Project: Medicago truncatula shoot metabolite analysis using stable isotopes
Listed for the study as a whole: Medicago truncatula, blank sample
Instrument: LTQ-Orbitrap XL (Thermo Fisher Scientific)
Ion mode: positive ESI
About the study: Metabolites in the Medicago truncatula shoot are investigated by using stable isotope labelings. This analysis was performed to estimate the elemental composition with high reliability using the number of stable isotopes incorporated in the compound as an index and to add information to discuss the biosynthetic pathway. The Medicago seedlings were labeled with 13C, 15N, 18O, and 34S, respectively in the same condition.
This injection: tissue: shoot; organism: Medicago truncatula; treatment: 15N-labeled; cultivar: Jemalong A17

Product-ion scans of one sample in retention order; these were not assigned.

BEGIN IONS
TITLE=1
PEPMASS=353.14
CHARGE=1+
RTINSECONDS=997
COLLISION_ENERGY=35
177.12 25
231.12 4
249.04 39
299.05 4
310.61 4
311.28 14
312.31 6
314.55 4
316.37 4
317.04 33
329.07 19
330.26 7
334.98 100
336.18 9
END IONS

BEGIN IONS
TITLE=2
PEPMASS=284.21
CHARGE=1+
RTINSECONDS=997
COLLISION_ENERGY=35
239.17 100
END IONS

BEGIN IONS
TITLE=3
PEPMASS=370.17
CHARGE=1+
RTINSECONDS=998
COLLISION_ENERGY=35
249.25 3
289.23 3
307.12 9
312.55 5
324.31 3
325.36 13
326.36 4
328.32 4
334.62 18
335.24 70
338.33 3
352.16 35
352.91 100
361.38 5
END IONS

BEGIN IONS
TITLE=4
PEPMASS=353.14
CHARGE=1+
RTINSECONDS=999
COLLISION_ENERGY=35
145.00 4
177.06 72
231.12 6
249.01 16
291.19 5
299.09 7
307.26 7
311.29 45
312.31 11
317.11 41
329.03 58
330.00 17
335.06 100
344.09 5
END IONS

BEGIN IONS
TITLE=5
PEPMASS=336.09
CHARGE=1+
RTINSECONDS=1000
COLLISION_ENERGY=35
290.01 3
300.29 3
301.06 2
318.88 100
327.01 3
END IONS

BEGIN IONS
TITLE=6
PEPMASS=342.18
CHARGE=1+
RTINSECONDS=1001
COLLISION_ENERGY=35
117.05 22
135.06 5
162.97 81
323.30 6
323.93 4
324.75 100
332.82 2
END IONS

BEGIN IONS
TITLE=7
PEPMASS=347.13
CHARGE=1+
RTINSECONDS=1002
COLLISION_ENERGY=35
167.17 3
185.15 20
203.15 12
285.22 24
301.19 100
329.09 11
END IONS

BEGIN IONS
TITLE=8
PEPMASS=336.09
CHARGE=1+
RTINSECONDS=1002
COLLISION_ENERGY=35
290.17 4
300.15 3
301.08 3
306.15 3
318.82 100
327.01 6
END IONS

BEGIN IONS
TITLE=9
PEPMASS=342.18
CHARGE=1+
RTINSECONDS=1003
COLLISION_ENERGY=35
117.06 16
162.97 78
323.17 7
323.97 11
324.81 100
END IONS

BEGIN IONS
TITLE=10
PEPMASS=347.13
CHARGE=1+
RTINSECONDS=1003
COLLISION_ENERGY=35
167.08 3
185.18 19
203.07 14
285.19 22
301.18 100
329.12 7
END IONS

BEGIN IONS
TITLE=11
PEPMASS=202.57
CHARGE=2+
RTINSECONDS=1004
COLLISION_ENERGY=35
182.18 100
190.32 6
190.95 54
END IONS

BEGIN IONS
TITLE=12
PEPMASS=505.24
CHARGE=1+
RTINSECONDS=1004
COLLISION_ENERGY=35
224.18 8
226.25 4
242.24 9
343.23 100
388.24 2
473.15 4
487.23 4
END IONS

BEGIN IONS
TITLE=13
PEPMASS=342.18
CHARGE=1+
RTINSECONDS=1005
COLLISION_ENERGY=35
117.10 20
162.95 75
323.27 4
323.89 9
324.76 100
END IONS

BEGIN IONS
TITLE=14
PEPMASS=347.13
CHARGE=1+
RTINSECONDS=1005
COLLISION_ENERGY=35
167.17 3
185.10 20
203.08 12
285.26 24
301.19 100
329.09 7
END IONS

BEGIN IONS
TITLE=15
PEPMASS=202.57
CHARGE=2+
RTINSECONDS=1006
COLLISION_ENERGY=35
182.08 100
190.80 55
END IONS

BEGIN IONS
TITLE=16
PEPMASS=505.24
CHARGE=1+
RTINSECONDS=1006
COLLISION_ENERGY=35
224.19 8
226.30 4
242.19 9
343.22 100
388.21 2
473.24 7
487.25 5
END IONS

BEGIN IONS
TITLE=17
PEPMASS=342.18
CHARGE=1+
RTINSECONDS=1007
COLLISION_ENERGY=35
117.07 19
162.97 84
323.24 13
324.12 17
324.83 100
END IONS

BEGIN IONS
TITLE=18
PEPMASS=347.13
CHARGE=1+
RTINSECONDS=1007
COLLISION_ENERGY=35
167.06 3
185.09 20
203.08 12
285.16 27
301.18 100
329.22 6
END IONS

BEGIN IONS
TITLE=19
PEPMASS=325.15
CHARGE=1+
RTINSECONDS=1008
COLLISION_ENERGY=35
99.15 4
117.04 60
162.96 100
177.16 5
195.08 6
249.19 6
278.54 4
279.21 6
282.13 4
289.25 7
303.98 5
306.32 31
307.27 53
308.27 4
END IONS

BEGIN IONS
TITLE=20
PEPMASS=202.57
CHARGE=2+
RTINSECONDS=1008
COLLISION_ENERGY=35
182.07 100
190.80 75
END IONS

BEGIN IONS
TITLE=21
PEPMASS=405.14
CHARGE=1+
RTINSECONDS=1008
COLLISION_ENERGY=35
319.28 6
361.28 100
END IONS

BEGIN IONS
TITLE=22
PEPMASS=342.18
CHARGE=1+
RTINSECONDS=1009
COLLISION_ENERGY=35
117.12 19
163.02 88
305.25 2
322.57 2
323.19 40
324.14 19
324.85 100
END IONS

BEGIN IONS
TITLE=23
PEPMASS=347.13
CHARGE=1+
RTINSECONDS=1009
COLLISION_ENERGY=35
167.17 2
185.10 19
203.13 13
285.25 26
301.23 100
329.11 9
END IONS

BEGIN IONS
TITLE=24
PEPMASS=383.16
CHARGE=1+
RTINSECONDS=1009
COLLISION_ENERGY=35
135.00 20
187.17 15
231.17 5
243.21 4
249.08 7
303.19 7
321.25 10
328.93 7
336.98 3
339.29 3
346.45 4
347.13 19
364.42 21
365.13 100
END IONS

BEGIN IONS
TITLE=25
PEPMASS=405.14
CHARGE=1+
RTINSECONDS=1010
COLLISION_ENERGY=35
319.31 6
361.24 100
END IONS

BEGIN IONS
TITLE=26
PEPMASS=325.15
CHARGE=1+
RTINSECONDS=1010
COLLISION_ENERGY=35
117.00 51
163.04 89
195.19 13
249.08 6
279.17 21
281.24 6
283.16 7
289.14 10
293.05 12
305.27 7
306.39 22
307.18 100
309.12 6
316.16 10
END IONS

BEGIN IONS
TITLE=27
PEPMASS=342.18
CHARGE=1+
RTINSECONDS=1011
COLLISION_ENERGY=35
117.06 12
135.13 3
162.94 52
297.22 2
305.14 6
306.13 2
323.13 100
324.22 33
324.94 56
END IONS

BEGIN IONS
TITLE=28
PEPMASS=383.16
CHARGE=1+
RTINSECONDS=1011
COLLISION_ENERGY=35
135.07 19
185.02 7
187.17 12
207.15 4
221.19 6
231.06 5
303.22 7
321.14 15
329.06 4
346.41 6
347.14 15
350.17 6
364.36 26
365.08 100
END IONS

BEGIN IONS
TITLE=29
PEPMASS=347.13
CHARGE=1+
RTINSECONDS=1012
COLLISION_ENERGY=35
162.20 2
167.23 3
185.07 19
203.18 13
206.06 3
207.11 11
285.19 23
301.21 100
328.47 3
329.20 21
330.25 6
337.79 3
END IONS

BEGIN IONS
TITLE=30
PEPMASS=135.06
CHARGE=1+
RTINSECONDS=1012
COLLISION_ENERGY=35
88.92 100
107.12 3
116.96 13
END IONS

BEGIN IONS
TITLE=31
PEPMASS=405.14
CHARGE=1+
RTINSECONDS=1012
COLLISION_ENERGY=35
243.17 2
319.24 5
361.23 100
387.12 4
END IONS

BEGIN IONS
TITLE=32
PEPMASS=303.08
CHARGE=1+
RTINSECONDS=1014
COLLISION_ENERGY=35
134.02 3
138.97 2
140.09 23
141.05 100
145.08 2
163.05 7
285.19 5
END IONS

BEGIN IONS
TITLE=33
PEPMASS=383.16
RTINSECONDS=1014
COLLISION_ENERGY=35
134.93 11
185.09 40
187.12 10
207.20 21
221.02 23
321.12 10
337.25 9
339.24 9
346.22 9
347.15 14
351.35 11
364.32 40
365.13 100
374.14 7
END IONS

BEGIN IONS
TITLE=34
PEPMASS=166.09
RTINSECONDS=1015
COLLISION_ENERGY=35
120.00 100
124.10 3
148.07 3
149.06 6
END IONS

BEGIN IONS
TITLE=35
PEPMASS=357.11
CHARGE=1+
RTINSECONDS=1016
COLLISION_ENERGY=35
222.16 4
223.17 5
321.17 3
338.18 74
339.17 100
340.22 15
END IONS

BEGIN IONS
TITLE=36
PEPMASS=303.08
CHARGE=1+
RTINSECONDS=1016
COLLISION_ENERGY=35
140.24 11
141.01 100
163.12 6
257.22 2
285.25 4
END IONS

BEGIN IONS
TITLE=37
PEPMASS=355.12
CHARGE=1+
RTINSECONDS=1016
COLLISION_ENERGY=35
221.14 4
337.17 100
END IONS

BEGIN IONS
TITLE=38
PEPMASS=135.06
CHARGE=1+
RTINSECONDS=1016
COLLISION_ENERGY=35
88.93 100
107.09 4
117.03 13
END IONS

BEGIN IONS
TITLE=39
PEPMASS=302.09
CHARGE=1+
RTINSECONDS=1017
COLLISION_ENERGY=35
139.26 5
140.04 100
145.05 2
163.01 5
284.01 4
293.02 3
END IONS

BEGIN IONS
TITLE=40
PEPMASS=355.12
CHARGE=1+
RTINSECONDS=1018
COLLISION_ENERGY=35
221.14 3
336.13 34
337.13 100
338.18 50
END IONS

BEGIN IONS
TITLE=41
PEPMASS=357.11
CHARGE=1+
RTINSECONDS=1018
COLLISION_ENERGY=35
223.08 4
321.27 2
338.26 24
339.20 100
END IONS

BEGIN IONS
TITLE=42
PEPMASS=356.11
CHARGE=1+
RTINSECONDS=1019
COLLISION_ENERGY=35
222.16 5
320.27 2
337.39 42
338.25 100
END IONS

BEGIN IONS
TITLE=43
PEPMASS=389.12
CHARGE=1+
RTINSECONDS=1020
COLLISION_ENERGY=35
120.95 33
213.07 67
227.19 4
279.17 19
296.49 4
297.21 100
343.23 4
345.17 4
353.26 5
360.75 2
370.49 18
371.11 75
379.43 3
380.47 2
END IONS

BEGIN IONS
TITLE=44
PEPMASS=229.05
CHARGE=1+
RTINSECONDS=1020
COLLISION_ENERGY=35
183.04 6
211.03 100
END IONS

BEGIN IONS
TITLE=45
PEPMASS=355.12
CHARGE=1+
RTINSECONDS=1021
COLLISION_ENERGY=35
221.15 2
337.14 100
END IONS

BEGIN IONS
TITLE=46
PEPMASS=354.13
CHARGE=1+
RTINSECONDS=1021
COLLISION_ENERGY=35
178.20 2
312.28 2
329.97 2
336.05 100
337.07 10
END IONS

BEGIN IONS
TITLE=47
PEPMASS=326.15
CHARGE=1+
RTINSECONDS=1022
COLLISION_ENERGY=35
105.02 3
126.98 2
231.00 18
248.92 13
273.05 15
290.89 100
292.07 4
END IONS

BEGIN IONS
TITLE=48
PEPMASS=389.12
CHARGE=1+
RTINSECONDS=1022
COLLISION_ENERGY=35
121.02 28
207.40 2
212.99 57
279.15 19
297.08 100
343.16 4
345.20 3
353.18 5
370.32 12
371.10 73
379.50 2
END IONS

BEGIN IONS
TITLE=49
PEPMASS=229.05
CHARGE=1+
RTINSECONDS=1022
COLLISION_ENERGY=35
183.03 6
211.03 100
END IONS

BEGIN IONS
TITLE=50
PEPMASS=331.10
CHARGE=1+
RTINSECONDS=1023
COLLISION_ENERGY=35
227.15 4
245.14 7
269.15 2
271.12 7
287.15 100
END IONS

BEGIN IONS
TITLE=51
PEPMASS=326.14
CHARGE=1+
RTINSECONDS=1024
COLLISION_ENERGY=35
104.99 4
127.11 3
231.01 22
248.86 16
273.06 16
290.38 17
290.99 100
292.03 5
END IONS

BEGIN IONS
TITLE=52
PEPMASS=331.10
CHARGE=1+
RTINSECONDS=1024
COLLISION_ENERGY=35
227.12 5
245.31 6
269.12 3
271.20 6
287.15 100
END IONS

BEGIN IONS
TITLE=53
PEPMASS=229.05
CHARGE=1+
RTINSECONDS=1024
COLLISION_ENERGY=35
183.12 6
211.04 100
END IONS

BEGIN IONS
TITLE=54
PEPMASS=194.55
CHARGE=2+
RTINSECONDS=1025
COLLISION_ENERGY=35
138.08 18
174.00 80
182.94 100
191.75 3
END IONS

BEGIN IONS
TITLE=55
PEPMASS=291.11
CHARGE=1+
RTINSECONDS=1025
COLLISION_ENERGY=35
115.10 7
127.07 40
177.21 8
188.14 6
219.19 7
231.03 80
245.29 6
246.18 6
249.27 6
261.19 8
272.96 100
274.28 12
275.23 8
282.00 9
END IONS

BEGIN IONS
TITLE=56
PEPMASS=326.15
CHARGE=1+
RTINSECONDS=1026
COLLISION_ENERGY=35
105.03 3
230.98 20
249.03 14
273.02 15
290.91 100
291.92 3
END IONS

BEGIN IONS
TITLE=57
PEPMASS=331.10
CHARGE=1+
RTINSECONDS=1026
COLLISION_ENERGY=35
227.17 4
245.15 5
269.22 2
271.07 6
287.14 100
END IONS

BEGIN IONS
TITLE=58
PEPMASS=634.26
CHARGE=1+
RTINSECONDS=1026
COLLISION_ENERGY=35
306.18 19
501.56 22
506.02 21
528.84 19
544.00 23
554.36 42
590.23 60
598.31 26
601.33 21
602.56 19
612.45 22
616.46 100
622.98 52
626.15 29
END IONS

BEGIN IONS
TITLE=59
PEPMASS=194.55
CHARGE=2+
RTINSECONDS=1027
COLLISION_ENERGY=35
138.08 13
174.07 83
182.85 100
191.52 3
END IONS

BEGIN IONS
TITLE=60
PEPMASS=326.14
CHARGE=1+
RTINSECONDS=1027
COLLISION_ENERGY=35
105.07 3
126.99 2
230.99 19
248.99 13
273.06 15
290.93 100
291.99 5
END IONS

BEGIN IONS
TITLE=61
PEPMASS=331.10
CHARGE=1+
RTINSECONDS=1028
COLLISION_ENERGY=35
227.22 4
245.16 6
271.23 6
287.15 100
END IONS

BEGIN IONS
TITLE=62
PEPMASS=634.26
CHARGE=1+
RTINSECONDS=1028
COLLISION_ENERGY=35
325.59 25
458.22 15
494.08 15
501.35 28
525.04 12
552.94 17
553.88 17
570.41 12
572.14 15
585.17 16
602.00 24
613.07 26
616.08 100
625.23 46
END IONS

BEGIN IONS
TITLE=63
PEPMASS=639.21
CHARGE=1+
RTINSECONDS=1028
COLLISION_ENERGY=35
287.25 7
305.23 4
329.38 5
331.14 100
347.14 10
373.22 71
484.63 3
509.23 8
551.14 66
553.19 12
578.97 7
594.62 7
595.30 13
620.97 8
END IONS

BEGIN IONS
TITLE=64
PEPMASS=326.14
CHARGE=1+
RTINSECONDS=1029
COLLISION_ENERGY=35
104.97 3
127.08 2
231.03 19
249.02 11
273.09 15
290.91 100
291.94 5
END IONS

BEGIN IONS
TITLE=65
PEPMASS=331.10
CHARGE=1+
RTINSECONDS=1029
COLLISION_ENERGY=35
227.11 4
245.28 6
269.17 3
271.14 5
287.26 100
END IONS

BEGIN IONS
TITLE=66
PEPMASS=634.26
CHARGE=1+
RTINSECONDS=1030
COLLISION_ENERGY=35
311.23 11
328.48 12
480.25 15
499.04 16
510.69 9
513.47 9
521.03 9
574.30 10
580.31 11
590.38 27
601.88 13
603.02 12
616.24 100
617.53 20
END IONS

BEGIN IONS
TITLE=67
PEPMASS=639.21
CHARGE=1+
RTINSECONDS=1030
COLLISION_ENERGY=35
287.32 7
331.19 100
347.18 15
373.18 62
477.29 5
485.02 7
509.24 20
551.18 89
553.11 16
579.08 6
595.01 11
607.23 8
620.72 6
621.36 12
END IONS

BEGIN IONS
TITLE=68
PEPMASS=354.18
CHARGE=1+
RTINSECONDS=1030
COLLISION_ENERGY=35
175.17 7
177.20 9
227.15 8
289.12 7
290.24 13
292.08 6
309.30 25
310.28 33
312.36 28
329.92 35
331.09 6
335.51 21
336.21 100
337.22 22
END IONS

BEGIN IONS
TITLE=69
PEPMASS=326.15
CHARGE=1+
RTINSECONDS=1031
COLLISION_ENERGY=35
105.06 3
127.09 2
231.01 19
248.93 14
273.15 15
290.95 100
292.05 5
END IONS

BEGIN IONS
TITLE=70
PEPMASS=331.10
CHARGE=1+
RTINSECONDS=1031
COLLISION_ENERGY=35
227.09 3
245.22 5
269.16 2
271.19 6
287.20 100
END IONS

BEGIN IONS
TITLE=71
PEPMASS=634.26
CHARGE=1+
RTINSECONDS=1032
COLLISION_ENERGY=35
326.07 20
331.29 14
403.25 13
405.31 13
420.15 11
480.07 25
500.41 10
502.91 11
572.86 15
586.03 14
590.33 26
596.54 11
616.08 100
625.46 46
END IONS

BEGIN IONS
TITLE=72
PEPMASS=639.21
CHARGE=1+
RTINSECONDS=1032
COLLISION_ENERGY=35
331.23 100
347.33 11
373.19 73
484.94 15
509.30 19
549.87 13
551.15 85
553.16 13
593.13 12
594.65 11
595.26 25
606.50 29
620.48 19
621.43 29
END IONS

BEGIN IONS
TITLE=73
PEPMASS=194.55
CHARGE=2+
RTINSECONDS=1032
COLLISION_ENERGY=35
138.10 19
174.03 85
182.95 100
191.64 2
END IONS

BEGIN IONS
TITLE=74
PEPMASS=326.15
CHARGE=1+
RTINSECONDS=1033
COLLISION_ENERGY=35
104.99 3
127.08 2
231.02 18
248.37 2
249.06 11
273.03 14
290.93 100
292.02 4
END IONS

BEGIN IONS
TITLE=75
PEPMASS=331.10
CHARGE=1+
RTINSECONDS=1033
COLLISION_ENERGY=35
227.13 4
245.26 7
269.21 3
271.20 6
287.19 100
END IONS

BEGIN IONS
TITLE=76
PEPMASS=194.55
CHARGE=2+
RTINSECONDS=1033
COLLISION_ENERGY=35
138.06 37
153.05 2
174.03 82
182.87 100
191.84 2
END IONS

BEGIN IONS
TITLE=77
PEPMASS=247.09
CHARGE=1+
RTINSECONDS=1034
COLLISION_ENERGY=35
144.09 100
229.06 38
END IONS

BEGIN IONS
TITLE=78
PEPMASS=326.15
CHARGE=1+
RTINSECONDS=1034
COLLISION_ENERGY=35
104.94 4
127.05 3
230.99 15
232.09 16
249.07 12
250.04 12
273.06 8
274.16 19
281.25 3
283.44 3
291.02 49
292.10 100
309.17 15
310.40 3
END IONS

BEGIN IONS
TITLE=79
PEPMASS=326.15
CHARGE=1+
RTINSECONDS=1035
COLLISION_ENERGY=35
105.04 3
231.00 19
249.00 12
273.00 15
290.95 100
291.97 4
END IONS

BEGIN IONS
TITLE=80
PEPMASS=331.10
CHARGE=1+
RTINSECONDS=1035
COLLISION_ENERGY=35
226.99 4
245.17 7
269.29 3
271.09 6
285.08 2
287.23 100
313.17 5
322.10 3
END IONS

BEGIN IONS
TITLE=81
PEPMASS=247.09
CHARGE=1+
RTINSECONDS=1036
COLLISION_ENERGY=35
144.06 100
201.13 3
205.25 3
229.08 40
END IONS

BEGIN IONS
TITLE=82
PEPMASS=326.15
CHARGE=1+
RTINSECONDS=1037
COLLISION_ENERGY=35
105.04 3
127.08 2
231.11 22
248.98 16
273.17 16
290.31 7
290.93 100
308.21 3
END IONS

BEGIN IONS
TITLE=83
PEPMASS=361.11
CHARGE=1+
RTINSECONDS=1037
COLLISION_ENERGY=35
275.19 4
317.22 100
343.23 2
END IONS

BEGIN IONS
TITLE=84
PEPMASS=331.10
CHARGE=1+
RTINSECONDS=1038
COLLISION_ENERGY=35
227.23 5
245.24 6
269.27 3
271.16 7
285.19 3
287.19 100
313.15 15
322.04 3
END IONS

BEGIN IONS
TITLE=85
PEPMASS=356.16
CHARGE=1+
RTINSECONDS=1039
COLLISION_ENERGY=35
213.04 5
231.04 44
232.20 4
248.46 5
249.08 10
284.98 4
302.32 8
303.02 55
304.17 4
320.78 100
321.96 4
337.14 11
338.14 7
338.93 56
END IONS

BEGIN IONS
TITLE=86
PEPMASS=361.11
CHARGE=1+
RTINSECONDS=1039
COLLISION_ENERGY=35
275.14 5
317.18 100
343.19 3
END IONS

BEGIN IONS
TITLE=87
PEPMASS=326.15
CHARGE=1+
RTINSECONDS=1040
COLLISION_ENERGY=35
105.06 3
127.07 2
231.00 22
248.46 4
249.07 17
273.07 16
290.28 9
290.88 100
307.94 5
END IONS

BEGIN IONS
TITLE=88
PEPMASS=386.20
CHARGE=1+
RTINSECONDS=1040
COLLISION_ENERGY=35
145.16 7
162.98 15
205.29 4
223.24 8
236.28 8
237.01 41
259.01 30
277.01 7
294.93 100
332.65 6
340.27 10
368.18 19
368.87 16
377.08 5
END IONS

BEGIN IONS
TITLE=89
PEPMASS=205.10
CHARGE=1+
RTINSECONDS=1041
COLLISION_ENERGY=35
188.09 100
END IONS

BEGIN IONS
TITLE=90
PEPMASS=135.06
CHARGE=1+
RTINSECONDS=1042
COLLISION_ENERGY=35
88.95 100
107.03 4
116.95 14
END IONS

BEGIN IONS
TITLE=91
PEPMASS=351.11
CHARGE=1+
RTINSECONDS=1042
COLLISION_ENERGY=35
332.17 8
333.18 100
351.22 10
END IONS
